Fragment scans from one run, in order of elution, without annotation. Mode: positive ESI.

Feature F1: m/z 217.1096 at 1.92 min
215.0964 81
215.0584 84
205.9693 97
202.1628 76
191.0139 64
165.0259 100
144.0779 72
127.0714 62
115.0669 60
108.9138 67

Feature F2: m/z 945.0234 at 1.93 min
909.8857 65
795.0372 73
780.7314 60
773.4695 98
754.1755 71
503.8238 75
495.8818 60
235.0960 69
223.0995 100
203.0522 62

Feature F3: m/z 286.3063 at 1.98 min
267.0517 100
245.0085 76
215.2015 75
201.1822 63
159.1331 65
156.9415 65
146.1252 71
141.0272 70
140.1117 73
89.0603 68

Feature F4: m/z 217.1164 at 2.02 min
215.0854 98
201.1188 77
199.1745 90
184.1187 94
183.0948 100
174.9967 90
165.0156 67
144.0803 92
99.0462 63
75.9736 100

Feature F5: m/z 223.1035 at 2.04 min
221.1390 75
203.9777 83
193.0712 75
191.0029 90
182.9539 73
180.1302 92
155.1095 76
151.0811 90
141.9645 100
132.0569 68

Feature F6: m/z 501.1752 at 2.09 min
499.4204 65
487.2122 79
457.2334 77
415.0569 77
409.0981 61
409.0499 67
403.2025 75
314.9496 75
288.0278 67
137.0592 100

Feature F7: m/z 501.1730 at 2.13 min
465.1350 75
459.0986 77
420.0991 81
418.1516 82
389.1368 67
339.3938 86
293.8625 100
256.9405 79
171.1246 70
122.9110 91

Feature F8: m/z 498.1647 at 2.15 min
433.0626 45
347.1477 46
318.1288 47
317.1285 65
311.1149 41
299.1156 46
283.1476 42
282.1038 41
281.0986 44
185.0797 100

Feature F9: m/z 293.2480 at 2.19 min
293.2451 40
274.2213 23
273.2199 31
267.8880 19
252.9687 16
222.0425 17
160.1340 100
151.0371 19
146.9273 18
112.0766 16

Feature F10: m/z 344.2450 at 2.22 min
327.1907 20
304.1098 17
298.8989 16
286.1325 20
231.1156 16
197.0792 17
185.0818 100
153.0579 33
125.0604 30
109.0363 17

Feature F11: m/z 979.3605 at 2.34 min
783.9875 11
547.0603 13
503.1732 13
502.1570 30
501.2094 12
501.1536 100
452.9197 14
371.1422 16
317.1145 11
277.2614 11

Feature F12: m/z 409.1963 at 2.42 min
388.2307 70
367.2535 73
357.1300 100
346.0550 75
323.2251 70
313.2107 78
301.0153 98
290.0509 78
163.0505 67
150.9809 87

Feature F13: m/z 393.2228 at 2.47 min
366.0684 92
352.1867 70
345.0969 75
337.0079 78
321.3495 73
318.8749 72
304.0268 77
285.0262 100
284.0527 92
123.0479 78

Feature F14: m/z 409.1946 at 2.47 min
407.3289 68
391.2127 84
380.1874 89
373.1195 69
326.0866 76
304.9818 74
268.0722 87
242.0520 87
219.0429 85
202.9615 100

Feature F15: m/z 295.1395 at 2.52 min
293.2399 63
293.1310 20
257.2539 20
231.1098 20
180.1000 52
160.1324 100
120.0790 21
104.0371 24
103.0530 20
80.9869 30

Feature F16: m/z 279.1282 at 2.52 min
243.1183 72
233.0661 80
225.0658 92
223.0075 66
216.1280 64
211.0817 100
184.0297 80
173.1274 61
167.1415 72
125.1362 69

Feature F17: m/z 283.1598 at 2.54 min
281.1347 100
266.8371 56
266.2068 64
250.1406 62
244.2273 55
241.1240 59
218.1249 55
201.1878 59
147.0817 71
138.0347 53

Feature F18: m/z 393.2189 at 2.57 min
345.0562 98
343.1513 86
270.1599 86
260.9469 94
207.1019 92
197.0849 88
195.0952 84
167.0645 82
167.0414 100
151.0370 84

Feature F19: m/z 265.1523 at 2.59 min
263.1215 69
251.0764 85
243.0842 83
227.0771 86
174.9152 79
173.1353 100
170.0618 63
150.9736 74
111.0463 72
108.0599 73

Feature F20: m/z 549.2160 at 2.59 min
538.5120 65
529.4839 84
509.9804 60
445.1397 73
400.0717 63
388.1094 78
387.1355 100
376.1125 73
337.1359 63
310.0666 59

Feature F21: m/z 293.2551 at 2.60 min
273.2175 26
242.0800 24
199.0483 19
178.9813 17
161.1453 21
160.1346 100
151.0421 21
124.1120 16
123.0479 21
100.0768 17

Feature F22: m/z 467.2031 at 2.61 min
414.1937 84
328.0770 72
283.0441 95
243.0873 100
206.9702 72
186.8480 67
173.0488 79
167.0697 86
153.1331 78
140.0646 84

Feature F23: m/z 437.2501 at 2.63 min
422.8283 83
379.0356 77
358.8996 78
295.1912 85
268.0834 82
250.0807 87
235.2821 77
231.0612 80
223.0697 100
139.0935 88

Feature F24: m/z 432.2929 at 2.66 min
430.2113 37
417.2812 34
416.2571 77
415.3200 33
415.2483 100
359.0843 36
307.2482 32
295.2082 34
206.0235 34
201.0324 40

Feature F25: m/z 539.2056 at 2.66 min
507.9908 75
499.1352 78
498.4884 100
476.5784 79
389.1054 78
352.0221 70
311.1605 76
307.0180 94
167.0644 70
133.0328 79

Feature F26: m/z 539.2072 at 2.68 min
499.5001 59
481.4787 60
480.4618 100
471.3233 67
291.0821 57
278.9208 58
267.1556 68
236.9579 62
166.1013 73
123.0456 56

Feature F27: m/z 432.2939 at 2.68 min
430.5113 22
418.2495 26
416.2554 25
415.2522 100
372.2511 22
335.1034 23
328.2163 25
267.1166 22
205.0649 25
175.0994 23

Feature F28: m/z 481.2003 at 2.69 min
451.1753 91
449.2131 67
350.0498 62
315.1243 70
309.1125 65
297.1125 63
251.0668 73
237.0923 87
210.9862 57
194.0691 100

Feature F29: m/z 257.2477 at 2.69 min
257.2489 100
255.1224 34
249.1030 47
232.2668 35
231.0703 42
221.1124 32
221.0857 40
220.8875 38
137.0218 31
117.0865 34

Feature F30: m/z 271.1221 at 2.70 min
269.1336 91
253.1080 82
230.1546 86
230.1033 81
228.8703 82
228.0641 100
167.1057 81
165.0693 72
155.0872 91
131.0025 93

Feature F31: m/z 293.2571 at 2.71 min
291.2689 20
263.0342 21
235.0838 32
234.0780 19
233.0743 19
229.0028 18
161.1401 23
160.1341 100
143.0955 18
98.0959 17

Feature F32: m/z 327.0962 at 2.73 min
285.2724 100
282.0703 25
267.2596 31
191.0028 27
175.0381 39
168.0304 23
163.0326 25
159.1078 27
143.0739 22
105.0748 22

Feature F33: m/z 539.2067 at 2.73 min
510.0382 70
410.1973 65
390.2289 68
375.0707 79
310.1328 62
193.0822 71
191.9804 75
181.0520 100
155.0771 74
150.0628 70

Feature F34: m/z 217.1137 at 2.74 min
199.8913 92
194.9421 92
189.0961 86
183.1019 88
177.0666 90
176.9766 92
173.9425 100
155.1044 96
141.0672 80
125.9879 75

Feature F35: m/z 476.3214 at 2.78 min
459.2785 100
441.2638 36
422.0960 28
415.2401 48
327.2229 27
265.1688 28
239.1440 26
214.0264 31
177.1169 26
173.0984 26

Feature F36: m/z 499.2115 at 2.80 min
496.6884 51
459.6531 45
419.8666 46
315.8575 61
267.1545 100
266.0670 56
245.1049 64
241.1207 63
167.0696 45
152.0439 59

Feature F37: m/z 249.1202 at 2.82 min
226.9322 50
220.1042 67
203.0775 54
187.0805 64
160.0530 100
159.1253 63
158.0777 61
145.0697 48
141.0660 50
84.0708 48

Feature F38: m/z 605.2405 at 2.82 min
602.7139 76
589.7589 83
532.8770 93
441.1297 76
417.1427 76
365.1318 91
259.0757 72
251.0381 85
185.0594 71
140.0738 100

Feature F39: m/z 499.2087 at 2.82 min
497.2249 63
496.7014 64
358.1984 67
357.1182 76
348.4279 84
295.0883 67
255.0427 64
185.0756 76
153.0161 100
148.0534 61

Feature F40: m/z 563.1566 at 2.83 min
561.3157 85
561.1555 80
455.1031 87
454.0211 81
449.1167 76
383.2001 100
246.0497 83
231.1426 78
229.0055 98
181.0501 80

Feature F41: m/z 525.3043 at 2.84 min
479.2189 26
343.1066 31
309.1381 29
219.1006 100
207.0959 24
181.0485 58
174.0763 26
167.0721 25
133.0970 28
128.0625 24

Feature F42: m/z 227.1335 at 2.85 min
209.1526 100
207.1360 40
186.9566 38
183.1018 35
169.9784 36
167.0335 38
128.9807 37
121.1018 35
111.0046 37
100.9305 33

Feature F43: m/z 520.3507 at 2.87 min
504.3171 29
503.3002 100
403.0501 22
384.1709 23
358.0856 23
313.8094 24
237.1129 27
219.0986 53
178.2071 22
137.0194 25

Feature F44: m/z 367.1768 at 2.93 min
365.1888 49
365.1333 100
360.1182 54
351.2029 44
333.2077 42
269.0094 45
237.1323 42
176.0749 46
125.1582 46
125.1004 62

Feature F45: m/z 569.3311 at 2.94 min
537.1536 45
497.9754 47
470.0278 60
375.1400 58
357.1034 48
267.1631 52
267.0222 47
196.9646 65
182.0478 48
181.0477 100

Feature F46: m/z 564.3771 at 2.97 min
547.3349 100
459.4312 31
435.1150 35
401.1267 35
383.0834 32
359.0201 36
307.1464 38
181.0537 39
134.0908 49
109.0633 37

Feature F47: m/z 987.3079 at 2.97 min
960.1329 28
604.6407 26
506.1892 24
506.1362 24
505.1328 100
487.2159 25
442.1504 24
271.0501 25
260.0858 24
219.1016 24

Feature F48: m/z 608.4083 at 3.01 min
605.2155 100
520.1010 71
447.0853 73
417.1064 91
331.1767 71
325.2065 73
323.1569 77
263.0792 79
236.2874 74
145.1044 82

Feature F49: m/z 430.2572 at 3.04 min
426.4862 27
419.6953 20
416.1436 20
367.0663 21
216.1197 100
194.0872 20
151.0810 23
123.1206 20
110.0944 21
99.0481 77

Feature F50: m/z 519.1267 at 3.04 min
498.4861 75
482.0375 100
440.0355 77
306.9831 74
277.1056 77
221.9860 90
215.0611 86
201.0578 79
160.9859 75
157.1259 91

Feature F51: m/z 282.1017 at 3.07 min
280.2583 83
255.1572 87
243.2328 92
237.0435 92
200.0995 85
194.0900 90
168.9655 95
159.0651 88
123.0433 93
98.9748 100

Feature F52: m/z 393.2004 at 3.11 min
390.2682 63
368.1156 47
360.6964 55
348.9149 53
327.0933 48
313.1154 46
265.0875 46
223.0369 48
159.0451 65
149.0260 100

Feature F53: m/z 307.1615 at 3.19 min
305.1460 100
291.1703 63
245.1516 60
236.0703 60
227.0493 63
213.1190 60
202.0721 60
157.1010 63
143.0025 64
136.8331 68

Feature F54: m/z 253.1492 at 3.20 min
251.1678 76
251.0915 78
235.2422 80
235.0835 88
233.1530 100
230.0367 100
215.0932 90
209.0911 71
152.0880 73
103.0609 73

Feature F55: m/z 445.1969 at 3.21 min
386.2135 75
385.1192 83
367.1692 71
366.0146 67
356.0923 100
345.1112 70
251.1391 71
246.0872 71
168.0768 89
162.8827 79

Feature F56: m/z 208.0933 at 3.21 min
172.1022 44
171.1002 94
165.0257 47
153.0885 41
153.0294 50
149.0576 100
137.0939 41
134.1022 42
133.0190 43
116.1023 47

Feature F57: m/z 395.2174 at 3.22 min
393.1843 100
365.7329 59
353.0682 64
352.0630 66
321.1208 79
293.1055 60
272.0929 83
262.1503 59
252.1114 79
231.1336 57

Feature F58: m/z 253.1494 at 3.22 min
251.1267 100
251.0981 86
237.1476 68
213.0753 69
211.9381 65
176.0326 67
173.1323 74
169.0586 71
161.0212 65
134.1022 65

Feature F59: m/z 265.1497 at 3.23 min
231.1427 43
217.0883 50
216.0662 44
209.1191 67
205.0825 100
176.0326 47
166.0627 42
125.0581 42
121.0996 45
120.0420 43

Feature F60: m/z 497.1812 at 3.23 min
425.2171 88
334.1347 98
291.1905 85
271.0992 97
250.0018 100
187.1102 88
173.0826 83
162.0279 82
133.0695 83
119.0477 93

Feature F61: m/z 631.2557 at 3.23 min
531.7063 80
504.0958 85
453.1523 76
351.1711 76
238.1048 100
205.0733 78
181.0476 81
137.0217 78
120.0856 75
110.0339 85

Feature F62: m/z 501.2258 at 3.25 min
499.3044 98
484.2469 100
417.2082 85
371.1269 94
350.0424 91
347.0775 85
283.1712 87
260.0635 85
181.0424 87
114.9943 91

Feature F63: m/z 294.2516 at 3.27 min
292.1559 54
275.2602 61
233.1532 68
192.0439 61
160.1346 85
148.9411 66
142.1234 100
134.9679 54
112.1503 55
110.9774 51

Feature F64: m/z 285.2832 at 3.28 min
283.1504 100
265.2593 31
265.0811 32
247.2563 32
247.0565 32
240.2439 41
229.0448 43
159.0426 32
143.1097 31
125.0626 30

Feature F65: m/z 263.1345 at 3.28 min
261.1245 100
244.1680 38
243.1598 35
243.0871 42
226.9384 35
213.0813 36
192.0466 38
190.1951 38
103.0569 43
100.9786 41

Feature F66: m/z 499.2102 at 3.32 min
497.1727 100
496.6813 37
496.1862 36
449.1750 37
415.1578 34
368.0814 41
327.1798 36
215.0758 34
181.0826 39
137.0599 63

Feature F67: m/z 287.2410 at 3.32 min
253.0941 9
243.1243 11
240.1021 10
232.1060 13
199.1464 11
185.1711 10
184.1696 100
175.9694 9
168.2085 10
98.9769 11

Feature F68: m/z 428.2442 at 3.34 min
425.2009 77
410.1159 78
402.1238 86
401.1147 81
396.1045 92
324.0984 75
232.1292 100
225.1401 80
199.1098 75
133.0971 91

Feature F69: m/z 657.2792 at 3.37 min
611.2994 20
470.1528 17
424.0648 19
343.1019 36
262.8758 22
182.0568 45
181.0504 100
151.0419 17
148.8778 18
133.0649 18

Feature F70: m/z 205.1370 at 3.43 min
203.1572 35
202.8481 51
197.1044 32
194.1124 37
193.0989 35
178.1215 100
175.0730 38
170.0201 33
161.9622 40
107.0094 38

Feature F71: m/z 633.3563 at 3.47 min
631.3823 85
630.8250 73
397.1590 70
396.1443 83
391.9687 77
379.0938 85
337.1978 73
337.1576 100
317.0331 74
203.0664 79

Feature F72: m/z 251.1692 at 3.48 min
249.1533 56
234.1419 53
233.0742 72
225.0209 63
210.7608 81
205.9836 91
158.1029 63
139.0114 81
123.1406 100
115.9588 82

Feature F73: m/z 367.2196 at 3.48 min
365.1934 46
312.0530 40
309.1733 35
291.1477 63
284.2741 32
267.1524 35
251.1232 100
178.0134 35
147.0431 35
146.0866 39

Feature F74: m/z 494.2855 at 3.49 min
483.7644 63
483.2899 100
423.2091 54
399.1644 54
383.9996 54
315.1755 70
225.1343 54
215.2014 59
215.0205 60
198.1844 54

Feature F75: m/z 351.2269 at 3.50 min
349.1931 73
334.1933 56
333.2263 53
303.0815 74
300.0837 56
238.9964 51
235.0909 100
232.0848 57
230.0522 66
179.9729 51

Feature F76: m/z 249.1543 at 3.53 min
232.0696 72
230.1575 58
207.1333 84
207.0130 61
206.0835 100
203.1032 82
184.0592 81
177.0640 72
131.0480 90
88.0228 95

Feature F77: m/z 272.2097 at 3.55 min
229.0599 28
227.0343 27
215.1399 35
171.0798 100
159.0853 25
147.0865 30
147.0623 28
133.0925 25
128.9876 42
117.1403 26

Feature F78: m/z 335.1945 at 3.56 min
333.1877 66
333.1625 100
322.2024 62
317.1984 58
315.1117 62
293.1739 66
273.1479 58
253.0857 64
229.0569 74
167.0773 56

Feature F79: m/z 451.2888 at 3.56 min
448.2559 76
422.1738 100
391.1376 69
337.1794 66
335.1907 71
291.2586 79
173.0775 73
140.0692 76
117.0779 100
84.0270 74

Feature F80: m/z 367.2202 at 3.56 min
365.2423 35
365.1920 100
329.6538 54
313.2211 42
307.0668 36
300.0974 32
278.0506 32
251.1303 32
165.0513 34
150.0701 34

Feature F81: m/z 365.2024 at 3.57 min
349.2069 55
311.1430 63
304.0439 63
302.0276 59
300.7286 59
219.0663 59
177.0560 53
172.1049 55
137.0054 100
124.0343 53

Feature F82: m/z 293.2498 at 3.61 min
273.2159 41
213.0379 30
175.1100 28
161.1390 33
160.1325 100
157.8779 28
151.0372 27
140.1094 38
121.1021 25
110.1071 29

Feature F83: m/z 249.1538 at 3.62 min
233.1807 84
226.2196 77
211.9819 74
201.8008 100
187.1474 74
174.1369 90
160.0507 76
146.9949 76
138.9645 90
113.9659 73

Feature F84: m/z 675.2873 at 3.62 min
585.5916 34
567.6429 32
359.1487 45
314.1001 32
313.0861 76
181.0538 67
171.0441 31
169.0537 30
151.0388 100
124.0499 33

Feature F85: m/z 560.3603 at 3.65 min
553.2455 100
525.2882 77
516.3051 84
511.2439 88
441.2767 96
436.4947 77
409.1262 88
341.0937 80
287.1536 96
169.0821 84

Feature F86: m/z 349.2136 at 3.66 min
320.1021 91
304.1135 87
291.0720 70
265.1039 94
255.0716 74
253.1302 74
227.0315 76
217.1590 85
207.0303 100
109.1029 85

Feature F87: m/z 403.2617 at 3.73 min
401.2161 89
401.1555 100
384.1519 59
383.1453 87
350.3032 43
336.1134 41
307.0985 47
173.1326 41
159.0804 42
133.1110 40

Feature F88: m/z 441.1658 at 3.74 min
439.2291 100
432.7193 40
398.2942 44
385.2056 40
334.4153 44
331.1733 38
326.1800 44
298.0876 50
243.1306 42
138.0324 40

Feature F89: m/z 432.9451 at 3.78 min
431.2427 100
431.1828 68
405.2350 68
348.1722 78
313.9614 66
305.7816 91
226.0790 79
178.1090 69
177.1149 90
125.0850 69

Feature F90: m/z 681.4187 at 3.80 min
679.2384 100
561.0479 50
368.2076 43
309.1560 38
295.6839 45
280.1653 42
249.1502 47
208.0510 47
140.0787 38
115.0562 40

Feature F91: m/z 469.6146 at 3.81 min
467.2551 100
401.1390 40
310.1435 34
289.1501 35
265.0909 35
243.1544 62
166.0909 35
131.0685 35
128.9063 34
79.0713 37

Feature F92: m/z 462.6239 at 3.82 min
341.0385 62
309.1875 100
307.1542 52
261.1141 50
257.1367 52
243.1461 72
177.0853 53
146.1011 59
114.9623 51
113.9616 50

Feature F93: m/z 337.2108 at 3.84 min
335.1790 100
317.1783 20
309.1349 17
309.0999 28
293.1331 29
253.0636 29
244.9897 24
243.1461 37
219.0693 24

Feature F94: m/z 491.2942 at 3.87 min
447.0602 85
389.1291 87
324.1953 87
243.1616 98
235.0471 100
219.1135 82
199.1520 98
199.1211 97
155.0995 93
125.0604 83

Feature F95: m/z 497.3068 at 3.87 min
497.3065 78
495.3146 69
495.2995 73
495.2460 56
491.2893 63
489.9407 57
297.1571 65
265.1621 100
124.0831 56
113.1282 65

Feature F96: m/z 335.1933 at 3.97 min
333.1572 67
312.3272 100
300.1768 84
288.0141 88
287.0656 88
278.1470 79
278.0972 65
245.0427 81
221.2633 70
194.0957 70

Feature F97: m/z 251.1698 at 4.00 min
249.1441 100
249.1163 68
211.9616 73
203.0665 67
189.0169 68
173.0933 83
159.1482 74
128.9900 68
119.0717 83
107.0856 79

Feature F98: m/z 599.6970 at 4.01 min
597.3226 76
569.0284 87
562.3262 100
441.2601 79
418.1602 97
305.1487 77
221.1332 95
197.0794 85
188.1023 85
119.1195 76

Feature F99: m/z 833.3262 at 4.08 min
831.2811 100
817.2827 37
738.9939 37
645.2066 46
453.1402 40
349.1941 37
303.1252 40
233.1169 41
205.0878 40
137.0591 40

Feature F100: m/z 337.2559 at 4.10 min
335.1817 92
321.1355 82
319.1913 88
300.8739 90
292.2208 90
251.1584 92
247.0500 84
239.0673 100
182.0480 100
107.0506 78

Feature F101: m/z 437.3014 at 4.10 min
435.2674 100
435.2374 37
435.0532 45
410.1252 46
401.0953 36
384.1129 47
351.6529 36
213.0582 39
161.0998 43
146.0963 49

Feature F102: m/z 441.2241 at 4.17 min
423.2748 71
414.1693 79
312.9431 71
266.9184 100
183.1075 96
178.9520 71
177.1145 74
146.0939 77
123.0413 94
84.0983 80

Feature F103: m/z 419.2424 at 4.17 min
401.2192 81
400.4060 36
383.2092 37
272.1327 39
249.1376 44
232.1274 39
231.1251 57
227.1255 100
217.1590 37
211.0268 42

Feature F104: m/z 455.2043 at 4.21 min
453.2719 20
453.2063 100
442.8832 18
435.2023 18
323.3824 16
316.1230 16
306.7740 17
185.0297 16
177.1108 16
124.0798 16

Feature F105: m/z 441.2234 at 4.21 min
439.2846 98
423.1271 80
415.1173 89
399.1205 75
379.2138 84
351.2236 80
296.2658 84
286.0450 73
234.8427 75
217.0797 100

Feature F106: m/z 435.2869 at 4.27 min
433.2585 100
419.1822 43
374.1081 40
335.1837 41
332.0903 39
319.1486 69
298.1667 43
207.0962 44
193.0824 43
183.0997 44

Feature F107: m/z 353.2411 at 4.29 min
351.2943 79
351.2090 89
311.8983 84
286.1697 86
238.1450 68
237.0713 65
207.0933 100
167.0697 70
125.0560 75
95.0142 77

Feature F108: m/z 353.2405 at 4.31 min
351.2134 100
351.1638 79
332.8773 53
327.1076 57
305.1031 49
289.7830 49
270.9060 51
187.0954 61
167.1133 48
110.0694 55

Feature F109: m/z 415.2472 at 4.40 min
379.1169 48
347.1218 47
291.6866 65
261.1203 51
229.0448 67
207.0989 53
191.0688 100
168.0872 47
153.0886 46
149.0042 47

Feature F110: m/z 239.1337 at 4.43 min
214.0847 87
197.0652 90
177.0879 85
173.0801 92
173.0330 85
170.9737 70
163.0530 100
161.1325 74
139.0606 95
93.0785 82

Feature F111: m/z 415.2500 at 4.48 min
413.3227 86
413.2585 95
395.1702 84
310.2448 100
263.0888 75
259.2263 82
224.9251 68
171.1032 97
163.1139 93
145.0588 68

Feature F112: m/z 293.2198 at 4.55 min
275.1113 33
262.9079 37
207.1330 41
163.9179 38
162.1494 37
161.1424 38
160.1345 100
152.1247 47
140.0667 38
109.1047 36

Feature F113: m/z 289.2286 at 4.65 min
287.2745 73
287.1092 76
273.2212 100
272.2077 84
271.1154 71
257.0934 74
213.0491 60
170.0614 63
145.1067 60
144.0968 66

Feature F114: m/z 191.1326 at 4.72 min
176.0112 26
172.1523 100
166.9766 23
152.0657 25
135.0046 21
131.0044 21
128.9782 25
128.1089 20
126.0904 27
123.9476 19

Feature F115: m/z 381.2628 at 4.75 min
379.2148 100
374.1490 92
345.2583 98
333.6503 88
310.1494 80
301.1489 90
200.1299 80
189.1284 100
177.0582 71
158.0173 76

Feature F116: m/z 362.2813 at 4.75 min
344.2163 36
322.1157 36
307.2694 100
278.1526 33
269.1916 34
262.2109 49
240.2306 87
227.2376 45
221.1382 33
128.0284 42

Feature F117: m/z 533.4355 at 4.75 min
519.2511 100
468.9182 59
405.2174 73
394.2321 59
393.2173 72
309.1689 66
275.1108 63
215.1306 59
190.1231 67
111.0442 66

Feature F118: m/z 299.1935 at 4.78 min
278.2790 37
258.2571 36
257.2461 51
240.2307 100
237.1441 37
210.9798 36
204.0539 46
175.7948 39
167.9604 34
129.9156 49

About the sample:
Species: Homo sapiens
Mass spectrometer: maXis
Preparation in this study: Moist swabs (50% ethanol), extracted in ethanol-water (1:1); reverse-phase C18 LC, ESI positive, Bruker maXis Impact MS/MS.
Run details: extract: ethanol-water (1:1); clinical group: healthy; material: skin swab; method: electrospray ionization (positive), C18 reverse phase, maXis Impact
Dataset: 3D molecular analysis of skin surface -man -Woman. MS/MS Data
